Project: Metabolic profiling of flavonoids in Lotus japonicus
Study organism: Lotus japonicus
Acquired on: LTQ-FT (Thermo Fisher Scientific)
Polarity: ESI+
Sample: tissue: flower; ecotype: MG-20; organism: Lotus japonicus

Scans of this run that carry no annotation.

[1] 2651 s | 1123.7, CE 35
++++ (70-100%): m/z 1065.7
+++ (30-70%): m/z 1066.7
++ (10-30%): m/z 1067.6, 1105.7, 1106.6
+ (0-10%): m/z 863.4, 994.5, 995.5, 1037.8, 1038.8, 1095.8, 1096.8, 1107.7

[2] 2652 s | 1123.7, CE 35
++++ (70-100%): m/z 1065.6
+++ (30-70%): m/z 1066.6
++ (10-30%): m/z 1067.7, 1105.7, 1106.7
+ (0-10%): m/z 863.5, 994.6, 995.6, 1037.6, 1095.6, 1096.7, 1107.8

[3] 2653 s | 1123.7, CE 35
++++ (70-100%): m/z 1065.6
+++ (30-70%): m/z 1066.7
++ (10-30%): m/z 1067.7, 1105.7, 1106.7
+ (0-10%): m/z 863.5, 864.5, 898.6, 994.5, 995.6, 1037.7, 1095.7, 1096.8, 1107.7

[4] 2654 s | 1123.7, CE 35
++++ (70-100%): m/z 1065.6
+++ (30-70%): m/z 1066.6
++ (10-30%): m/z 1067.7, 1105.6, 1106.6
+ (0-10%): m/z 863.5, 994.6, 995.6, 1037.7, 1038.7, 1095.6, 1096.8, 1107.6

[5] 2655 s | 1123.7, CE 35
++++ (70-100%): m/z 1065.6
+++ (30-70%): m/z 1066.6
++ (10-30%): m/z 1067.7, 1105.7, 1106.7
+ (0-10%): m/z 863.5, 994.6, 995.7, 1037.6, 1038.6, 1095.6, 1096.7, 1107.7

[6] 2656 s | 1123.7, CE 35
++++ (70-100%): m/z 1065.6
+++ (30-70%): m/z 1066.6
++ (10-30%): m/z 1067.6, 1105.6, 1106.7
+ (0-10%): m/z 863.4, 864.4, 948.6, 994.6, 995.6, 1037.6, 1095.6, 1096.8, 1107.7

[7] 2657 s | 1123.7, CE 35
++++ (70-100%): m/z 1065.6
+++ (30-70%): m/z 1066.6
++ (10-30%): m/z 1067.7, 1105.6, 1106.7
+ (0-10%): m/z 863.5, 864.6, 994.6, 995.7, 1037.6, 1038.6, 1095.6, 1096.5, 1107.7

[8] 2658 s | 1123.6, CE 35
++++ (70-100%): m/z 1065.6
+++ (30-70%): m/z 1066.6
++ (10-30%): m/z 1067.6, 1105.6, 1106.7
+ (0-10%): m/z 863.5, 994.6, 995.6, 1037.6, 1095.6, 1096.7, 1107.8

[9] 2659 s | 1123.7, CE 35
++++ (70-100%): m/z 1065.6
+++ (30-70%): m/z 1066.7
++ (10-30%): m/z 1067.8, 1105.7, 1106.7
+ (0-10%): m/z 994.6, 995.6, 1037.7, 1038.7, 1095.7, 1096.7, 1107.6

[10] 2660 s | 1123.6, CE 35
++++ (70-100%): m/z 1065.6
+++ (30-70%): m/z 1066.6
++ (10-30%): m/z 1067.7, 1105.7, 1106.7
+ (0-10%): m/z 898.8, 994.7, 995.6, 1037.7, 1038.7, 1095.7, 1096.7, 1107.7

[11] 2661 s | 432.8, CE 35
++++ (70-100%): m/z 287.1

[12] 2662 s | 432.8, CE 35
++++ (70-100%): m/z 287.1

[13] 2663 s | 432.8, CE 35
++++ (70-100%): m/z 287.1

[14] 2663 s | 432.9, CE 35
++++ (70-100%): m/z 287.1

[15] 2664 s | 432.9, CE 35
++++ (70-100%): m/z 287.1

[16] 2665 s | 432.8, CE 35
++++ (70-100%): m/z 287.1

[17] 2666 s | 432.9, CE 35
++++ (70-100%): m/z 287.1

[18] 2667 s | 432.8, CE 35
++++ (70-100%): m/z 287.1

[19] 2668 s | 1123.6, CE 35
++++ (70-100%): m/z 1065.6
+++ (30-70%): m/z 1066.6
++ (10-30%): m/z 1067.6, 1105.7, 1106.7
+ (0-10%): m/z 864.6, 994.7, 995.7, 1037.7, 1038.7, 1095.6, 1096.7, 1107.7

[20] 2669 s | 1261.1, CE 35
++++ (70-100%): m/z 953.0, 1115.1
+++ (30-70%): m/z 597.2, 615.3, 755.1, 773.0, 791.0
++ (10-30%): m/z 435.4, 453.2, 777.1, 1098.9
+ (0-10%): m/z 471.0, 579.2, 761.2

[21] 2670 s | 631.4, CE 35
++++ (70-100%): m/z 477.0, 550.0, 557.9
++ (10-30%): m/z 386.9, 462.0, 467.9, 469.0, 615.1
+ (0-10%): m/z 290.1, 299.1, 388.7, 395.9, 558.7, 597.0

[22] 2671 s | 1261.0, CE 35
++++ (70-100%): m/z 953.0, 1115.2
+++ (30-70%): m/z 597.2, 615.0, 755.2, 791.0
++ (10-30%): m/z 435.4, 453.3, 471.0, 772.7, 773.4
+ (0-10%): m/z 579.1, 611.4, 1099.1

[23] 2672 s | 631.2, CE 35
++++ (70-100%): m/z 477.0
+++ (30-70%): m/z 467.9, 549.9, 558.0
++ (10-30%): m/z 387.1, 469.0, 615.1
+ (0-10%): m/z 290.1, 308.9, 395.9, 462.0, 541.2, 550.7, 597.1

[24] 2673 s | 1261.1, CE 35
++++ (70-100%): m/z 791.0, 953.0, 1115.1
+++ (30-70%): m/z 597.0, 615.2, 755.1
++ (10-30%): m/z 435.3, 453.3, 579.1, 761.1, 772.7, 773.4, 777.0, 1114.5

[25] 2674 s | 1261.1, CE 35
++++ (70-100%): m/z 953.0, 1115.0
+++ (30-70%): m/z 597.1, 615.1, 755.2, 773.1, 791.1
++ (10-30%): m/z 435.3, 453.2, 579.2, 761.1, 776.9, 1099.0
+ (0-10%): m/z 611.4

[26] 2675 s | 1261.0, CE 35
++++ (70-100%): m/z 952.9, 1115.1
+++ (30-70%): m/z 597.2, 615.2, 755.2, 791.1
++ (10-30%): m/z 435.5, 453.2, 579.2, 772.7, 773.3, 775.5, 776.8, 1098.8

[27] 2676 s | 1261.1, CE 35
++++ (70-100%): m/z 952.9, 1115.0
+++ (30-70%): m/z 597.1, 615.1, 755.1, 773.1, 791.1
++ (10-30%): m/z 435.3, 453.2, 611.3, 761.0, 775.4, 776.9, 1098.9

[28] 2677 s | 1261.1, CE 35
++++ (70-100%): m/z 790.9, 953.0, 1115.3
+++ (30-70%): m/z 597.1, 615.0, 755.1, 773.0
++ (10-30%): m/z 435.2, 453.2, 579.2, 775.5, 777.1, 1099.1, 1114.6

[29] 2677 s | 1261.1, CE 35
++++ (70-100%): m/z 755.1, 953.0, 1115.2
+++ (30-70%): m/z 597.2, 615.0, 775.5, 791.2
++ (10-30%): m/z 435.2, 453.2, 772.7, 773.4, 777.2, 790.6, 1098.9

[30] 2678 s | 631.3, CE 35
++++ (70-100%): m/z 477.0, 550.0
+++ (30-70%): m/z 468.0, 557.9
++ (10-30%): m/z 380.1, 386.9, 395.9, 462.0, 469.0, 615.0
+ (0-10%): m/z 290.1, 299.0, 309.0, 540.9

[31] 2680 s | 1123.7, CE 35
++++ (70-100%): m/z 1065.6
+++ (30-70%): m/z 1066.7
++ (10-30%): m/z 1067.7, 1105.7, 1106.7
+ (0-10%): m/z 863.4, 994.6, 995.6, 1037.7, 1038.7, 1095.7, 1096.7, 1107.8

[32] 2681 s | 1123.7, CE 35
++++ (70-100%): m/z 1065.6
+++ (30-70%): m/z 1066.6
++ (10-30%): m/z 1067.6, 1105.6, 1106.7
+ (0-10%): m/z 863.5, 994.6, 995.6, 1037.5, 1038.6, 1095.6, 1096.7, 1107.7

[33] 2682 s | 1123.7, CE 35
++++ (70-100%): m/z 1065.6
+++ (30-70%): m/z 1066.7
++ (10-30%): m/z 1067.7, 1105.7, 1106.7
+ (0-10%): m/z 863.5, 898.6, 994.6, 995.6, 1037.6, 1038.7, 1095.6, 1096.6, 1107.8

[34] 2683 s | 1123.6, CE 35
++++ (70-100%): m/z 1065.6
+++ (30-70%): m/z 1066.6
++ (10-30%): m/z 1067.7, 1105.6, 1106.7
+ (0-10%): m/z 863.5, 898.5, 994.6, 995.6, 1037.6, 1038.6, 1095.6, 1096.8, 1107.7

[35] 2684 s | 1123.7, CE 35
++++ (70-100%): m/z 1065.6
+++ (30-70%): m/z 1066.7
++ (10-30%): m/z 1067.7, 1105.7, 1106.7
+ (0-10%): m/z 863.6, 898.7, 994.6, 995.6, 1037.6, 1038.8, 1095.7, 1096.7, 1107.7

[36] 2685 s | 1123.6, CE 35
++++ (70-100%): m/z 1065.6
+++ (30-70%): m/z 1066.6
++ (10-30%): m/z 1067.6, 1105.6, 1106.6
+ (0-10%): m/z 898.7, 994.5, 995.6, 1037.7, 1095.5, 1107.6

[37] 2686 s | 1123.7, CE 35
++++ (70-100%): m/z 1065.6
+++ (30-70%): m/z 1066.7
++ (10-30%): m/z 1067.6, 1105.6, 1106.7
+ (0-10%): m/z 863.4, 994.6, 995.6, 1037.8, 1038.8, 1095.7, 1107.8

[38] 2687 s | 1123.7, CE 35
++++ (70-100%): m/z 1065.6
+++ (30-70%): m/z 1066.6
++ (10-30%): m/z 1067.7, 1105.7, 1106.6
+ (0-10%): m/z 898.5, 994.6, 995.7, 1037.6, 1038.6, 1095.5, 1096.7, 1107.6

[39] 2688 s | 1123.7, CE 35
++++ (70-100%): m/z 1065.6
+++ (30-70%): m/z 1066.7
++ (10-30%): m/z 1067.7, 1105.7, 1106.7
+ (0-10%): m/z 898.6, 994.6, 995.6, 1037.6, 1038.5, 1095.6, 1096.6, 1107.7

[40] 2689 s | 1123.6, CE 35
++++ (70-100%): m/z 1065.7
+++ (30-70%): m/z 1066.7
++ (10-30%): m/z 1067.7, 1105.7, 1106.6
+ (0-10%): m/z 863.5, 864.6, 994.6, 995.6, 1037.7, 1038.6, 1095.6, 1096.7, 1107.6

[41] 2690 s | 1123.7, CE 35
++++ (70-100%): m/z 1065.7
+++ (30-70%): m/z 1066.6
++ (10-30%): m/z 1067.7, 1105.7, 1106.7
+ (0-10%): m/z 863.5, 864.5, 994.6, 995.7, 1037.6, 1038.7, 1095.7, 1096.7, 1107.7

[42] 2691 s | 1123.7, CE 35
++++ (70-100%): m/z 1065.6
+++ (30-70%): m/z 1066.6
++ (10-30%): m/z 1067.7, 1105.7, 1106.6
+ (0-10%): m/z 863.4, 994.5, 995.7, 1037.7, 1095.5, 1107.7

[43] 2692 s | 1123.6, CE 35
++++ (70-100%): m/z 1065.6
+++ (30-70%): m/z 1066.6
++ (10-30%): m/z 1067.6, 1105.6, 1106.7
+ (0-10%): m/z 863.6, 994.6, 995.6, 996.7, 1037.7, 1038.7, 1095.6, 1107.7

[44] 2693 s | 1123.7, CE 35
++++ (70-100%): m/z 1065.6
+++ (30-70%): m/z 1066.6
++ (10-30%): m/z 1067.7, 1105.7, 1106.7
+ (0-10%): m/z 863.4, 994.6, 995.6, 1037.6, 1038.6, 1095.6, 1107.7

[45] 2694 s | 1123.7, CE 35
++++ (70-100%): m/z 1065.6
+++ (30-70%): m/z 1066.6
++ (10-30%): m/z 1067.7, 1105.6, 1106.7
+ (0-10%): m/z 994.6, 995.6, 996.7, 1037.6, 1038.6, 1095.6, 1097.0, 1107.7

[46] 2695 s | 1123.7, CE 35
++++ (70-100%): m/z 1065.6
+++ (30-70%): m/z 1066.6
++ (10-30%): m/z 1067.7, 1105.6, 1106.7
+ (0-10%): m/z 863.5, 864.6, 994.6, 995.7, 1037.6, 1038.6, 1095.7, 1096.6, 1107.6

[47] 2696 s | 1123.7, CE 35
++++ (70-100%): m/z 1065.6
+++ (30-70%): m/z 1066.6
++ (10-30%): m/z 1067.7, 1105.7, 1106.7
+ (0-10%): m/z 863.7, 994.6, 995.6, 996.6, 1037.5, 1038.6, 1095.5, 1096.8, 1107.7

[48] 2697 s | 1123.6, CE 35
++++ (70-100%): m/z 1065.6
+++ (30-70%): m/z 1066.6
++ (10-30%): m/z 1067.6, 1105.6, 1106.7
+ (0-10%): m/z 994.6, 995.7, 1037.6, 1038.7, 1061.7, 1095.7, 1107.7

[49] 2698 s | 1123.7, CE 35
++++ (70-100%): m/z 1065.6
+++ (30-70%): m/z 1066.6
++ (10-30%): m/z 1067.6, 1105.6, 1106.7
+ (0-10%): m/z 863.5, 994.7, 995.6, 1037.6, 1038.6, 1095.6, 1096.7, 1107.8

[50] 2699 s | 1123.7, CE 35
++++ (70-100%): m/z 1065.7
+++ (30-70%): m/z 1066.6
++ (10-30%): m/z 1067.7, 1105.7, 1106.7
+ (0-10%): m/z 898.6, 994.5, 995.6, 1037.7, 1038.6, 1095.7, 1096.7, 1107.6

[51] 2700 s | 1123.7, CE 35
++++ (70-100%): m/z 1065.6
+++ (30-70%): m/z 1066.7
++ (10-30%): m/z 1067.7, 1105.7, 1106.7
+ (0-10%): m/z 863.5, 994.6, 995.6, 1037.7, 1095.7, 1107.7

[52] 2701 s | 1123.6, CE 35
++++ (70-100%): m/z 1065.6
+++ (30-70%): m/z 1066.7
++ (10-30%): m/z 1067.7, 1105.6, 1106.7
+ (0-10%): m/z 994.6, 995.6, 1037.6, 1038.7, 1095.7, 1107.8

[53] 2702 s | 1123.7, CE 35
++++ (70-100%): m/z 1065.6
+++ (30-70%): m/z 1066.6
++ (10-30%): m/z 1067.7, 1105.6, 1106.6
+ (0-10%): m/z 863.5, 994.5, 995.7, 1037.6, 1038.6, 1095.6, 1096.6, 1107.7

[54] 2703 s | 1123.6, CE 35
++++ (70-100%): m/z 1065.6
+++ (30-70%): m/z 1066.6
++ (10-30%): m/z 1067.6, 1105.6, 1106.6
+ (0-10%): m/z 863.5, 994.6, 995.6, 1037.6, 1038.6, 1095.6, 1096.6, 1107.6

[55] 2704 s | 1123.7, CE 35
++++ (70-100%): m/z 1065.7
+++ (30-70%): m/z 1066.6
++ (10-30%): m/z 1067.7, 1105.6, 1106.7
+ (0-10%): m/z 863.3, 994.7, 995.7, 1037.6, 1095.7, 1107.8

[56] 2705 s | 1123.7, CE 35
++++ (70-100%): m/z 1065.6
+++ (30-70%): m/z 1066.6
++ (10-30%): m/z 1067.6, 1105.7, 1106.7
+ (0-10%): m/z 863.5, 994.5, 995.6, 1037.7, 1038.6, 1095.6, 1096.7, 1107.7

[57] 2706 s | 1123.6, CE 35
++++ (70-100%): m/z 1065.6
+++ (30-70%): m/z 1066.6
++ (10-30%): m/z 1067.6, 1105.7, 1106.6
+ (0-10%): m/z 864.6, 994.6, 995.6, 1037.5, 1038.5, 1095.5, 1107.7

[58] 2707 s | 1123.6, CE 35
++++ (70-100%): m/z 1065.6
+++ (30-70%): m/z 1066.6
++ (10-30%): m/z 1067.7, 1105.7, 1106.7
+ (0-10%): m/z 994.6, 995.6, 1037.6, 1038.7, 1095.6, 1096.8, 1107.7

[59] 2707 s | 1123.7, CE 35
++++ (70-100%): m/z 1065.6
+++ (30-70%): m/z 1066.6
++ (10-30%): m/z 1067.6, 1105.6, 1106.7
+ (0-10%): m/z 863.4, 994.6, 995.6, 1037.6, 1038.6, 1095.6, 1096.7, 1107.7

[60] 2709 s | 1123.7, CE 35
++++ (70-100%): m/z 1065.6
+++ (30-70%): m/z 1066.7
++ (10-30%): m/z 1067.8, 1105.7, 1106.6
+ (0-10%): m/z 863.3, 994.6, 995.5, 1037.7, 1038.7, 1095.6, 1107.7

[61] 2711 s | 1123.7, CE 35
++++ (70-100%): m/z 1065.6
+++ (30-70%): m/z 1066.6
++ (10-30%): m/z 1067.7, 1105.7, 1106.7
+ (0-10%): m/z 863.5, 994.6, 995.6, 1037.6, 1038.7, 1095.6, 1096.6, 1107.7

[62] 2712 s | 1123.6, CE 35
++++ (70-100%): m/z 1065.6
+++ (30-70%): m/z 1066.7
++ (10-30%): m/z 1067.7, 1105.6, 1106.7
+ (0-10%): m/z 863.5, 994.6, 995.6, 1037.6, 1038.7, 1095.6, 1096.6, 1107.8

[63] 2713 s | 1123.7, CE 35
++++ (70-100%): m/z 1065.6
+++ (30-70%): m/z 1066.6
++ (10-30%): m/z 1067.7, 1105.7, 1106.7
+ (0-10%): m/z 994.6, 995.7, 1037.6, 1038.6, 1095.6, 1107.6

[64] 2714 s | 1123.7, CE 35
++++ (70-100%): m/z 1065.7
+++ (30-70%): m/z 1066.7
++ (10-30%): m/z 1067.6, 1105.7, 1106.7
+ (0-10%): m/z 994.5, 995.6, 1037.6, 1095.6, 1096.7, 1107.8

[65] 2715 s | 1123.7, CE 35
++++ (70-100%): m/z 1065.6
+++ (30-70%): m/z 1066.6
++ (10-30%): m/z 1067.6, 1105.6, 1106.7
+ (0-10%): m/z 863.4, 864.5, 898.6, 994.6, 995.6, 1037.6, 1038.6, 1095.7, 1107.7

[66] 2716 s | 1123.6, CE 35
++++ (70-100%): m/z 1065.7
+++ (30-70%): m/z 1066.6
++ (10-30%): m/z 1067.8, 1105.7, 1106.7
+ (0-10%): m/z 863.5, 994.6, 995.6, 1037.6, 1038.7, 1061.7, 1095.7, 1096.8, 1107.7

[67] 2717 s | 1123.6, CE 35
++++ (70-100%): m/z 1065.7
+++ (30-70%): m/z 1066.6
++ (10-30%): m/z 1067.6, 1105.6, 1106.7
+ (0-10%): m/z 863.4, 994.6, 995.7, 1037.7, 1038.7, 1095.6, 1096.7, 1107.8

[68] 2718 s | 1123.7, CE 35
++++ (70-100%): m/z 1065.6
+++ (30-70%): m/z 1066.6
++ (10-30%): m/z 1067.6, 1105.7, 1106.7
+ (0-10%): m/z 863.6, 994.6, 995.6, 1037.7, 1095.6, 1096.6, 1107.7

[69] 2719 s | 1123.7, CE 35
++++ (70-100%): m/z 1065.6
+++ (30-70%): m/z 1066.6
++ (10-30%): m/z 1067.7, 1105.7, 1106.7
+ (0-10%): m/z 863.4, 994.6, 995.6, 1037.7, 1038.7, 1095.7, 1096.7, 1107.6

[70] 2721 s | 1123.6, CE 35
++++ (70-100%): m/z 1065.6
+++ (30-70%): m/z 1066.7
++ (10-30%): m/z 1067.7, 1105.6, 1106.7
+ (0-10%): m/z 863.7, 994.6, 995.7, 1037.6, 1038.6, 1095.6, 1096.6, 1107.8

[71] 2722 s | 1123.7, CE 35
++++ (70-100%): m/z 1065.6
+++ (30-70%): m/z 1066.7
++ (10-30%): m/z 1067.7, 1105.7, 1106.7
+ (0-10%): m/z 994.5, 995.6, 1037.7, 1038.7, 1095.7, 1096.6, 1107.7

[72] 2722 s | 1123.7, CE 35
++++ (70-100%): m/z 1065.6
+++ (30-70%): m/z 1066.6
++ (10-30%): m/z 1067.8, 1105.7, 1106.7
+ (0-10%): m/z 863.5, 994.6, 995.6, 1037.9, 1038.7, 1095.7, 1096.7, 1107.6

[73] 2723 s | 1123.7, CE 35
++++ (70-100%): m/z 1065.6
+++ (30-70%): m/z 1066.6
++ (10-30%): m/z 1067.6, 1105.6, 1106.7
+ (0-10%): m/z 863.4, 994.6, 995.7, 1037.7, 1038.8, 1095.6, 1096.7, 1107.7

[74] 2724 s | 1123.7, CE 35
++++ (70-100%): m/z 1065.7
+++ (30-70%): m/z 1066.6
++ (10-30%): m/z 1067.6, 1105.7, 1106.7
+ (0-10%): m/z 863.5, 994.5, 995.6, 1037.7, 1038.7, 1095.7, 1107.8

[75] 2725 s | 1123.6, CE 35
++++ (70-100%): m/z 1065.6
+++ (30-70%): m/z 1066.7
++ (10-30%): m/z 1067.7, 1105.7, 1106.7
+ (0-10%): m/z 863.5, 994.5, 995.5, 1037.7, 1038.6, 1095.6, 1096.7, 1107.7

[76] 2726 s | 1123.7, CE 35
++++ (70-100%): m/z 1065.6
+++ (30-70%): m/z 1066.6
++ (10-30%): m/z 1067.6, 1105.6, 1106.6
+ (0-10%): m/z 863.5, 898.5, 994.6, 995.7, 1037.5, 1038.6, 1095.6, 1107.7

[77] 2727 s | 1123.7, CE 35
++++ (70-100%): m/z 1065.6
+++ (30-70%): m/z 1066.6
++ (10-30%): m/z 1067.7, 1105.7, 1106.7
+ (0-10%): m/z 863.5, 994.6, 995.6, 1037.6, 1038.5, 1095.6, 1107.7

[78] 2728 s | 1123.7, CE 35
++++ (70-100%): m/z 1065.6
+++ (30-70%): m/z 1066.7
++ (10-30%): m/z 1067.7, 1105.7, 1106.7
+ (0-10%): m/z 863.5, 898.6, 994.6, 995.6, 1037.6, 1038.6, 1095.6, 1107.8

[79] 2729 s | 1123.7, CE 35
++++ (70-100%): m/z 1065.6
+++ (30-70%): m/z 1066.7
++ (10-30%): m/z 1067.6, 1105.7, 1106.7
+ (0-10%): m/z 863.5, 898.5, 994.6, 995.6, 1037.6, 1038.6, 1095.7, 1107.6

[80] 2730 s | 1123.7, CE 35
++++ (70-100%): m/z 1065.6
+++ (30-70%): m/z 1066.6
++ (10-30%): m/z 1067.7, 1105.6, 1106.7
+ (0-10%): m/z 994.6, 995.6, 1037.6, 1038.5, 1095.6, 1096.6, 1107.7

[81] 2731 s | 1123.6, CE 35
++++ (70-100%): m/z 1065.6
+++ (30-70%): m/z 1066.6
++ (10-30%): m/z 1067.6, 1105.6, 1106.6
+ (0-10%): m/z 863.4, 994.6, 995.6, 1037.7, 1038.6, 1095.7, 1096.7, 1107.6

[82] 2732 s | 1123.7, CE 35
++++ (70-100%): m/z 1065.7
+++ (30-70%): m/z 1066.6
++ (10-30%): m/z 1067.6, 1105.6, 1106.6
+ (0-10%): m/z 863.5, 994.6, 995.6, 1037.6, 1038.6, 1095.6, 1096.7, 1107.7

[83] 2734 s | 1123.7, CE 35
++++ (70-100%): m/z 1065.7
+++ (30-70%): m/z 1066.7
++ (10-30%): m/z 1067.7, 1105.7, 1106.7
+ (0-10%): m/z 863.5, 994.6, 995.6, 1037.6, 1095.7, 1096.7, 1107.7

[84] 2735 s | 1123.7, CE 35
++++ (70-100%): m/z 1065.6
+++ (30-70%): m/z 1066.7
++ (10-30%): m/z 1067.8, 1105.7, 1106.7
+ (0-10%): m/z 863.5, 864.6, 898.6, 994.6, 995.6, 1037.6, 1038.6, 1095.6, 1107.7

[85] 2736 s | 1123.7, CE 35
++++ (70-100%): m/z 1065.6
+++ (30-70%): m/z 1066.7
++ (10-30%): m/z 1067.6, 1105.7, 1106.7
+ (0-10%): m/z 863.4, 898.6, 994.6, 995.6, 1037.7, 1095.6, 1096.7, 1107.6

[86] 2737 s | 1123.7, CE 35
++++ (70-100%): m/z 1065.6
+++ (30-70%): m/z 1066.6
++ (10-30%): m/z 1067.6, 1105.7, 1106.7
+ (0-10%): m/z 863.5, 994.6, 995.7, 1037.6, 1095.6, 1096.6, 1107.7

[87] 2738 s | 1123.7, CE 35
++++ (70-100%): m/z 1065.6
+++ (30-70%): m/z 1066.7
++ (10-30%): m/z 1067.7, 1105.7, 1106.6
+ (0-10%): m/z 864.5, 994.6, 995.6, 1037.7, 1038.7, 1095.6, 1096.6, 1107.6

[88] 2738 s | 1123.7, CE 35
++++ (70-100%): m/z 1065.6
+++ (30-70%): m/z 1066.7
++ (10-30%): m/z 1067.7, 1105.7, 1106.7
+ (0-10%): m/z 863.6, 898.6, 994.6, 995.6, 1037.7, 1095.6, 1107.8

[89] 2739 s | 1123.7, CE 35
++++ (70-100%): m/z 1065.6
+++ (30-70%): m/z 1066.6
++ (10-30%): m/z 1067.6, 1105.6, 1106.7
+ (0-10%): m/z 864.5, 994.6, 995.6, 1037.6, 1095.7, 1107.8

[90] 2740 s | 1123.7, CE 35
++++ (70-100%): m/z 1065.6
+++ (30-70%): m/z 1066.6
++ (10-30%): m/z 1067.7, 1105.7, 1106.6
+ (0-10%): m/z 863.5, 994.6, 995.7, 1037.6, 1038.7, 1095.6, 1096.8, 1107.7

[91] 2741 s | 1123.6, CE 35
++++ (70-100%): m/z 1065.7
+++ (30-70%): m/z 1066.6
++ (10-30%): m/z 1067.6, 1105.7, 1106.6
+ (0-10%): m/z 863.5, 994.6, 995.7, 1037.6, 1038.6, 1095.6, 1107.7
